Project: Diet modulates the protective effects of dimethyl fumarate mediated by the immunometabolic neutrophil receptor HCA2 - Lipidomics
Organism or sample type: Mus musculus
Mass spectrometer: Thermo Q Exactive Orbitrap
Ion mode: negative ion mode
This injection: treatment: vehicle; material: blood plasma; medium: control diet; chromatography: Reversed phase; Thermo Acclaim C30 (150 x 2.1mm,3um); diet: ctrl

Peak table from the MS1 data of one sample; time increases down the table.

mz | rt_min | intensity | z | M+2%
868.6903 | 15.19 | 3.1e5 | 1 | -
912.6338 | 15.19 | 2.5e5 | 1 | 26
936.6143 | 15.19 | 2.2e5 | 1 | 72
972.5710 | 15.19 | 1.9e5 | 1 | -
680.6202 | 15.19 | 1.8e5 | 1 | -
1642.3392 | 15.19 | 1.8e5 | - | -
784.6221 | 15.19 | 1.6e5 | 1 | -
938.7844 | 15.19 | 1.6e5 | - | -
1709.3216 | 15.19 | 1.4e5 | - | -
1846.2954 | 15.19 | 1.3e5 | - | -
1777.3137 | 15.19 | 1.3e5 | 1 | -
734.6324 | 15.19 | 1.3e5 | - | -
896.6797 | 15.19 | 1.2e5 | - | -
1004.6635 | 15.19 | 1.1e5 | - | -
1443.5500 | 15.19 | 1.0e5 | - | -
734.4997 | 15.19 | 8.9e4 | - | -
908.5962 | 15.19 | 8.8e4 | - | -
996.6163 | 15.19 | 8.5e4 | - | -
1297.5434 | 15.19 | 7.8e4 | - | -
726.6277 | 15.19 | 7.6e4 | - | -
1511.5378 | 15.19 | 6.6e4 | 1 | -
951.6823 | 15.19 | 6.3e4 | - | -
942.5827 | 15.19 | 6.2e4 | - | -
1390.5782 | 15.19 | 4.8e4 | - | -
1058.6383 | 15.24 | 1.7e5 | 1 | -
980.6221 | 15.24 | 1.2e5 | - | -
953.5918 | 15.24 | 1.1e5 | - | -
654.6066 | 15.24 | 9.3e4 | - | -
1048.6079 | 15.24 | 8.8e4 | - | -
1064.6029 | 15.24 | 4.9e4 | - | -
1184.5847 | 15.24 | 4.7e4 | - | -
852.6140 | 15.24 | 4.5e4 | - | -
772.5897 | 15.27 | 2.0e5 | 1 | -
1239.8335 | 15.27 | 1.6e5 | 1 | -
691.5691 | 15.27 | 9.6e4 | - | -
483.7980 | 15.27 | 9.1e4 | - | -
746.5732 | 15.27 | 8.8e4 | - | -
1193.8287 | 15.27 | 7.0e4 | 1 | -
743.6104 | 15.27 | 5.1e4 | - | -
776.5632 | 15.31 | 1.8e5 | 1 | -
